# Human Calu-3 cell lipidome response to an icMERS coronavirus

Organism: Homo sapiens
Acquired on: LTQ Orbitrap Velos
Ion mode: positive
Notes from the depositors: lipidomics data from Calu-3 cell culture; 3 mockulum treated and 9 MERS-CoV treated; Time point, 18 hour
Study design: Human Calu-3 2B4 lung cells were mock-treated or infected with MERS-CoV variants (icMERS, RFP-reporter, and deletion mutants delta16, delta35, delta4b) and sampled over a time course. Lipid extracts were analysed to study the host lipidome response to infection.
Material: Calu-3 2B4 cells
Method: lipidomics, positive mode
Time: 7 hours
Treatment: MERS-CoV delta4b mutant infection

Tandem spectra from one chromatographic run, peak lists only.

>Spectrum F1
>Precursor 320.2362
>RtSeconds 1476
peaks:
    320.3253:19
    320.2541:1000
    320.1827:15
    320.1520:23
    320.1364:22
    319.3112:153
    319.2397:66
$$$$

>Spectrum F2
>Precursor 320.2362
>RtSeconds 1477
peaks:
    303.2614:1000
    302.2145:905
    274.2644:122
    264.1901:152
    260.1710:121
    236.1472:209
    162.0134:130
    109.0868:109
$$$$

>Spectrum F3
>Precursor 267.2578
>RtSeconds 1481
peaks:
    249.2575:1000
    248.2809:425
    247.2629:127
    178.1104:50
    164.1882:72
    152.1619:77
    151.0742:84
    150.1445:65
    123.0591:53
    112.0434:76
    111.0426:81
    109.1269:51
    98.0670:63
    97.1106:69
    95.0548:79
    81.0810:59
$$$$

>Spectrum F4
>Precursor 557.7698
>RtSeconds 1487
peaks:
    541.5983:245
    540.4324:1000
    539.3655:398
    525.3743:110
    523.5988:154
    522.6725:237
    515.3535:162
    514.4841:74
    513.3837:149
    512.4684:60
    501.3528:78
    498.3878:72
    497.3900:181
    495.4802:64
    485.4002:56
    483.3308:90
    472.7433:87
    471.4271:52
    470.3528:59
    469.5288:78
    460.4190:80
    441.5116:77
    425.2662:116
    418.2256:236
    417.1546:259
    411.4433:84
    369.2896:123
    367.3214:61
    311.2026:121
    303.2397:121
    278.2980:85
    276.1343:54
    239.0229:70
    236.0030:68
    209.2637:74
    177.1127:59
$$$$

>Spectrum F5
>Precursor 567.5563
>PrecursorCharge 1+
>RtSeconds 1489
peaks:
    426.8818:22
    286.2327:120
    285.2610:696
    284.2635:1000
    283.2685:582
    282.2905:149
    267.3018:26
$$$$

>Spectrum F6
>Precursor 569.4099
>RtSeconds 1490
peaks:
    560.7231:112
    552.4328:184
    551.4988:360
    550.8374:106
    548.4032:34
    543.2186:44
    534.5547:42
    527.2162:51
    523.4225:47
    520.5562:39
    511.5747:49
    509.4192:243
    508.4079:33
    497.4986:41
    495.4513:137
    488.4447:31
    484.3482:61
    473.4178:32
    451.4591:52
    439.2547:108
    429.2747:124
    422.0773:54
    419.2082:63
    414.4408:33
    311.3376:207
    297.2119:51
    290.2370:43
    288.3323:1000
    287.2973:61
    286.2310:156
    285.2957:128
    284.3035:99
    283.3105:134
    249.1444:55
    238.2602:39
    215.0948:75
$$$$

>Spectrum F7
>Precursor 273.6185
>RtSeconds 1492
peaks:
    239.1346:470
    237.1825:147
    229.1665:563
    228.0430:276
    227.1220:533
    219.0010:154
    215.1423:562
    214.0600:282
    213.1249:399
    197.0884:203
    196.2511:1000
    195.2509:342
    190.2403:87
    189.0096:570
    188.1822:222
    187.1087:474
    177.0873:110
    175.1666:464
    157.1425:242
    145.1320:142
    143.0276:89
    141.0583:120
    137.1297:217
    118.9423:114
    118.1273:266
$$$$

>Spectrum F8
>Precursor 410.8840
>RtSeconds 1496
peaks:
    348.1885:302
    326.2433:1000
    323.8926:107
    319.8667:86
    301.1651:102
    253.0960:95
    217.0173:173
    208.0420:85
    178.9493:108
    135.9616:75
    128.0703:444
    116.1413:99
    103.8777:92
    92.0165:88
$$$$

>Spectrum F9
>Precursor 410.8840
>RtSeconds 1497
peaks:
    407.0686:60
    402.9284:69
    394.3241:341
    393.3565:980
    392.4145:517
    375.3973:126
    369.3755:104
    368.3476:75
    366.2687:102
    364.3633:120
    351.4192:277
    350.3564:151
    348.3550:257
    347.2907:175
    343.3399:59
    339.2756:136
    337.2505:128
    334.3519:132
    333.3315:72
    326.2540:1000
    323.3187:142
    321.3634:109
    313.2311:69
    309.3308:95
    282.2824:153
    281.2705:63
    267.2100:210
    251.2094:110
    239.2403:74
    237.2570:130
    234.0926:68
    217.0572:172
    209.0937:66
    203.1403:62
    193.1031:72
    128.1130:67
$$$$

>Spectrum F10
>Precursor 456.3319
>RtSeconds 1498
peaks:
    439.3964:235
    438.4044:329
    420.4058:24
    415.1938:33
    414.2822:35
    411.4238:29
    401.3504:38
    400.2861:59
    399.3492:34
    397.3446:96
    396.2871:57
    383.3525:83
    382.3554:30
    368.3860:55
    350.2735:23
    348.2658:32
    344.2971:30
    342.1890:37
    330.1939:31
    329.2823:22
    325.1853:40
    316.2976:157
    315.3161:1000
    309.3063:29
    288.1283:69
    283.2951:114
    282.2923:184
    273.1852:29
    269.0437:23
    266.1219:33
    259.2040:23
    255.2603:35
    251.2210:25
    223.2580:24
    209.1575:26
    171.0992:22
$$$$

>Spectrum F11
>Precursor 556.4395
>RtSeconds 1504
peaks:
    540.2568:143
    539.5591:1000
    538.5034:527
    534.6661:54
    521.5469:57
    520.5094:106
    513.4276:215
    512.3744:62
    501.3768:128
    497.2944:344
    496.4860:207
    493.4286:49
    483.3183:148
    482.4793:108
    475.3948:50
    471.4403:81
    469.1504:68
    453.0681:75
    451.4574:87
    441.3335:89
    436.4986:71
    410.4536:67
    391.3724:100
    373.1553:72
    318.3889:54
    313.1844:253
    302.2605:80
    295.2710:49
    293.2791:51
    290.0363:55
    287.1776:53
    283.2827:81
    271.1964:60
    267.1765:60
    255.1496:60
    253.1537:52
$$$$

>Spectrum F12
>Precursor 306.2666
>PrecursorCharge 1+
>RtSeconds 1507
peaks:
    289.2564:1000
    288.3487:70
    271.1984:288
    236.2003:25
    224.2209:44
    222.2357:33
    205.2066:48
    196.2353:32
    191.2061:20
    166.1098:21
    165.0463:26
$$$$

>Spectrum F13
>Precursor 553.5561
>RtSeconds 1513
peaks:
    464.3379:55
    453.1424:61
    428.6527:70
    402.1705:70
    393.3835:67
    369.0920:57
    284.2846:172
    283.2821:318
    282.2790:157
    275.0322:64
    272.2856:385
    271.2821:1000
    270.2785:477
    266.2574:136
    265.2530:79
    248.2418:82
    240.2227:62
    237.2397:56
    219.1749:85
    202.1606:69
    189.0740:63
    118.8627:73
$$$$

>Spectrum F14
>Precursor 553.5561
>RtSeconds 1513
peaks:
    284.2644:554
    283.2692:1000
    282.2585:513
    272.2628:259
    271.2789:533
    270.2835:261
    266.2572:24
$$$$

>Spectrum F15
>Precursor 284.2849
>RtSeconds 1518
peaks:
    267.2613:1000
    266.3075:82
    249.2693:497
    248.3114:48
    247.2304:62
$$$$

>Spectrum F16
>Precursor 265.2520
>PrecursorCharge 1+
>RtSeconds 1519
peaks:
    248.2547:1000
    247.2684:297
    178.1054:35
    177.1422:33
    166.2029:31
    165.2059:39
    164.0837:47
    163.1262:43
    152.1165:42
    151.1031:52
    150.0869:53
    149.1072:53
    139.1437:21
    138.0741:38
    137.0566:45
    136.0341:41
    135.0977:48
    126.0929:21
    125.0970:24
    124.0896:23
    123.0795:48
    121.0662:29
    112.0696:29
    111.0800:49
    110.0631:27
    109.0565:58
    98.0881:24
    97.0771:64
    96.0582:26
    95.0459:72
    83.1075:38
    81.0509:57
$$$$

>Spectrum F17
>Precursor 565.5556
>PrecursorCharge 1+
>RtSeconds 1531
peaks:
    284.2386:534
    283.2390:1000
    282.2447:552
    266.2175:24
$$$$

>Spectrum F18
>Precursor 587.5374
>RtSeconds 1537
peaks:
    578.8620:67
    570.5400:626
    569.4727:656
    545.3649:160
    544.4311:118
    541.4766:81
    532.3131:197
    531.4525:1000
    530.7159:170
    529.4249:157
    528.4431:63
    527.4013:331
    517.6823:84
    512.6825:67
    510.4175:68
    500.5262:71
    499.5313:85
    489.4772:218
    473.5641:103
    467.4113:68
    457.4121:79
    456.3360:71
    455.2897:68
    447.0913:245
    446.2285:111
    401.4806:78
    395.3972:120
    370.3043:104
    345.3043:82
    309.1897:64
    306.3093:675
    305.2873:65
    302.3334:68
    282.2850:267
    254.0256:66
    210.1738:67
$$$$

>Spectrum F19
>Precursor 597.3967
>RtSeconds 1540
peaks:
    580.4183:168
    579.7755:60
    524.2336:51
    456.9252:33
    456.2157:164
    219.7638:46
    219.1358:1000
$$$$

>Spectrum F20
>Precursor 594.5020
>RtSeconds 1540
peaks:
    362.2030:63
    346.2076:1000
    344.1925:310
    313.2354:550
    299.2188:25
    282.2789:258
    280.2632:184
    271.1869:24
    265.2526:43
    263.2366:228
    262.1148:35
    248.0981:39
    245.2260:79
    184.0732:78
    165.1633:23
    149.1322:30
    137.1320:21
    128.1065:28
    123.1169:24
    121.1008:22
    109.1007:22
    104.1068:28
    97.1007:29
    95.0852:38
$$$$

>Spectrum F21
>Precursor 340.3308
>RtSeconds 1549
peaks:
    325.1675:124
    323.3713:300
    322.2224:1000
    310.3841:89
    309.3446:378
    305.2843:85
    304.2827:127
    294.3216:118
    291.3124:57
    281.2533:146
    269.2917:326
    267.1881:80
    266.3125:467
    265.2967:129
    257.7337:86
    256.1325:71
    249.1077:49
    248.0743:257
    241.2122:67
    227.9193:63
    221.0648:53
    209.0786:44
    200.1072:90
    191.1538:44
    186.0419:61
    183.1402:84
    173.2128:49
    172.1862:101
    164.1620:61
    155.1189:45
    151.0869:50
    139.0325:80
    122.0406:54
    120.9489:47
    109.0583:73
    100.1198:42
$$$$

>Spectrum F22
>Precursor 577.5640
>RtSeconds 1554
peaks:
    569.2556:233
    566.5103:40
    561.5234:152
    560.5731:593
    559.5973:1000
    543.6736:33
    542.7076:141
    541.6900:58
    524.5970:40
    522.6434:42
    519.6682:50
    518.5090:119
    517.5541:170
    516.6174:31
    515.6014:48
    514.5119:31
    503.4733:51
    492.4396:62
    490.3679:43
    477.5198:34
    460.4780:32
    442.9655:74
    436.5291:31
    360.2141:185
    309.1777:54
    308.3823:676
    296.2915:999
    295.2423:90
    282.3266:129
    270.2925:56
    265.2235:83
    260.2767:63
    237.2895:33
    184.0817:31
    156.1970:38
    134.9239:54
$$$$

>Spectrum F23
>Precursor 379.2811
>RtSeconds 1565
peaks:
    379.2774:1000
    370.3327:7
    362.2889:18
    361.3329:158
    351.1933:8
    347.3228:7
    344.3327:10
    343.3504:9
    338.2816:7
    335.2140:6
    333.4144:6
    329.3057:5
    323.3211:10
    321.2675:10
    320.1875:52
    319.2179:37
    317.3650:9
    308.1733:6
    307.1387:5
    305.0597:17
    291.2990:7
    259.0568:5
    247.2555:6
    233.2064:9
    223.0301:6
    221.2816:7
    217.1357:9
    171.0734:5
    166.9728:6
    165.1091:6
    153.0261:7
    151.1413:11
    139.0491:5
$$$$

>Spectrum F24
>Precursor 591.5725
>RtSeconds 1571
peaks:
    575.5496:70
    574.5693:378
    573.5489:905
    559.7339:68
    556.5060:70
    555.5782:127
    548.5393:64
    547.6153:58
    546.5608:70
    533.3640:161
    532.4000:108
    531.4286:132
    529.5821:86
    510.3383:169
    509.1897:60
    508.3739:68
    505.2413:67
    503.5204:66
    474.5604:68
    473.4881:89
    417.3782:60
    409.0421:72
    355.8169:80
    312.3567:58
    310.2858:497
    309.2979:1000
    308.3649:475
    306.2133:54
    298.3112:97
    292.3379:141
    284.2791:79
    283.3318:297
    282.2269:281
    277.1179:68
    251.2484:58
    183.9685:94
$$$$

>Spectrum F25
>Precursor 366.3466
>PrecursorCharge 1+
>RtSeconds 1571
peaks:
    348.3200:491
    324.3622:1000
    322.2293:463
    308.3449:369
    272.1473:416
    223.2377:428
    205.2125:407
    135.8750:413
$$$$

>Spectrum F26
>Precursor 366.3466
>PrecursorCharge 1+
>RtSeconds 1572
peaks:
    349.3630:781
    348.3866:1000
    347.0090:33
    344.3277:26
    338.3231:87
    335.2038:74
    326.2733:26
    323.3744:35
    320.3127:44
    307.2634:116
    303.3758:41
    296.3088:156
    293.3472:26
    291.3436:53
    282.3354:66
    268.2938:130
    263.2510:49
    261.2454:44
    250.2199:32
    245.2011:63
    240.2898:63
    228.1857:30
    226.2376:43
    221.2664:36
    205.0433:64
    203.9598:52
    198.2251:67
    192.2335:26
    180.1753:31
    165.1691:131
    156.0465:45
    142.1342:28
    127.0720:42
    124.0513:78
    123.0751:54
    109.1115:40
$$$$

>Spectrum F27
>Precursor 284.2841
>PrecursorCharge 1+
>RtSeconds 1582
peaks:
    267.2317:1000
    266.2311:177
    249.2161:480
    248.2525:88
    247.2168:52
    214.1826:23
    200.0992:21
    185.1227:26
    150.0947:22
    143.0467:20
$$$$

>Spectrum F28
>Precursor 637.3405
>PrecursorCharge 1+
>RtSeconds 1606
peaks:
    637.3411:1000
    581.2834:942
    581.2045:87
    525.2220:231
    525.1540:47
    469.1561:19
    393.0862:37
    353.1874:966
    297.1249:113
    241.0624:74
    239.0832:21
    229.0990:20
    165.0310:138
$$$$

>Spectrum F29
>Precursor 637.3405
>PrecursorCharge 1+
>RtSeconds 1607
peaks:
    637.3315:122
    581.2961:1000
    525.2071:47
    353.1515:106
$$$$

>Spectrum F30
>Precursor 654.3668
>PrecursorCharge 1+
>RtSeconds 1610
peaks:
    637.4590:1000
    636.3621:275
    618.5499:25
    612.7783:25
    610.4493:41
    609.2190:24
    596.4785:32
    595.2355:40
    594.0676:69
    593.3691:162
    592.6265:53
    591.5760:92
    582.7608:22
    576.9739:33
    573.6846:61
    569.2227:140
    563.9543:35
    558.3296:57
    555.7470:36
    519.5709:22
    513.9164:33
    511.3103:173
    478.2360:24
    424.5209:25
    384.2642:22
    364.3191:39
    355.1538:52
    317.3473:43
    316.3231:70
    280.2449:22
    271.2386:23
    227.0323:28
    213.2449:28
    195.0541:31
$$$$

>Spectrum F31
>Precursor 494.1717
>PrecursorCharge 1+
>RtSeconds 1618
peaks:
    477.4928:118
    476.4723:1000
    475.5393:282
    464.4290:41
    458.6952:121
    452.7740:29
    451.2235:72
    449.5212:63
    447.6976:25
    439.3873:89
    438.6674:65
    435.1581:39
    434.2460:78
    433.5228:42
    431.4715:120
    422.3573:79
    421.4090:113
    416.3248:39
    413.6527:40
    409.2034:59
    407.3553:28
    400.3186:41
    390.8881:26
    380.3878:28
    377.3689:34
    326.9388:61
    304.3517:29
    293.3160:79
    282.2743:34
    270.0858:45
    265.2109:52
    263.1149:67
    247.1967:25
    219.2108:31
    181.0207:52
    125.0045:43
$$$$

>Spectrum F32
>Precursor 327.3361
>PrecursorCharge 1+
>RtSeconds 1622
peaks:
    311.1802:25
    310.2411:559
    309.2522:1000
    300.3209:23
    299.3579:45
    298.0156:28
    297.3195:27
    291.2584:66
    286.1053:31
    285.2466:129
    283.1632:34
    273.2823:23
    269.2198:31
    268.2520:43
    267.0246:119
    255.1020:312
    253.0238:53
    250.9482:535
    243.2154:45
    235.1981:26
    227.0409:28
    221.2754:22
    209.0271:33
    205.2114:24
    197.1205:41
    196.1472:21
    177.1161:27
    174.9885:66
    123.0848:26
    99.0039:32
$$$$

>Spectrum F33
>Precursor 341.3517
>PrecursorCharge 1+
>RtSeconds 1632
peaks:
    326.9699:34
    325.9865:309
    324.9858:1000
    254.0239:33
    238.0108:26
    231.2630:25
    209.2225:24
    186.2229:24
    155.1192:28
    128.9534:242
    117.0926:29
    109.1002:27
    95.0843:30
$$$$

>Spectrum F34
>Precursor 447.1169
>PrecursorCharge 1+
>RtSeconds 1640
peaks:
    431.1253:1000
    430.2047:46
    429.4339:87
    391.2386:76
    343.1098:30
    335.2485:23
    307.1418:35
    289.0787:69
    141.0251:66
$$$$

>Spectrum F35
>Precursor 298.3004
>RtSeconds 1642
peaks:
    281.2877:1000
    280.3351:91
    263.2548:509
    262.2746:31
    261.2619:47
    242.2035:29
    185.1292:22
$$$$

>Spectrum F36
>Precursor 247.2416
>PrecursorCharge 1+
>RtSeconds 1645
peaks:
    229.1932:42
    219.2331:113
    205.2137:179
    191.1338:481
    179.1631:27
    177.1324:481
    165.0798:282
    163.8847:21
    163.0993:698
    151.0405:239
    150.1621:22
    149.0467:960
    137.0415:176
    135.0682:1000
    125.1279:33
    124.0214:55
    123.1470:117
    121.0578:423
    111.1384:45
    109.0334:168
    107.0779:90
    95.0959:217
    67.0836:34
$$$$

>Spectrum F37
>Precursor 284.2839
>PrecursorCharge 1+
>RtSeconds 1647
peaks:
    267.2726:1000
    266.2648:87
    249.2539:460
    248.2820:33
    247.2348:36
    200.1370:24
$$$$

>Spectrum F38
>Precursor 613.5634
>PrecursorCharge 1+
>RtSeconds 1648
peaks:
    597.4380:108
    596.4907:1000
    595.4827:194
    578.2707:43
    571.4231:80
    570.0592:37
    569.1741:61
    558.4718:44
    557.4596:71
    556.3469:48
    554.3600:76
    550.4032:38
    541.3077:33
    537.5689:50
    529.1965:31
    528.1915:103
    513.2385:31
    508.4466:44
    502.4243:167
    495.3177:59
    475.4806:44
    467.9232:41
    452.2551:42
    450.4283:32
    372.3435:32
    359.0544:63
    358.1272:82
    357.2122:154
    356.2001:77
    355.3075:66
    353.2536:48
    337.3211:45
    311.1850:34
    305.2237:42
    282.9062:49
    209.0137:48
$$$$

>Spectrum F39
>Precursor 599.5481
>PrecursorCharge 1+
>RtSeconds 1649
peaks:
    591.9943:105
    591.2538:158
    590.1990:86
    583.6104:167
    582.4760:231
    581.6422:1000
    576.8191:92
    570.3552:88
    564.4453:88
    563.5950:87
    554.8691:76
    553.5688:85
    541.3803:216
    540.1152:99
    539.4498:181
    525.2756:127
    523.3104:90
    518.8715:153
    517.4283:145
    515.3608:74
    514.2478:222
    503.4616:90
    501.4432:83
    498.4558:116
    467.7300:374
    425.2643:260
    413.4588:99
    405.2856:232
    364.3595:73
    355.3690:152
    353.3595:127
    318.0966:209
    313.2557:81
    312.3369:106
    269.0153:76
    217.0169:76
$$$$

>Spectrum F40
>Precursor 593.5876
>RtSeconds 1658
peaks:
    585.3573:61
    576.6365:117
    575.5631:200
    550.5355:20
    510.3667:303
    468.3994:36
    393.4030:24
    376.3340:30
    340.0745:34
    298.2694:526
    297.2682:1000
    296.2750:478
    281.3310:22
    280.2781:47
    245.2675:21
$$$$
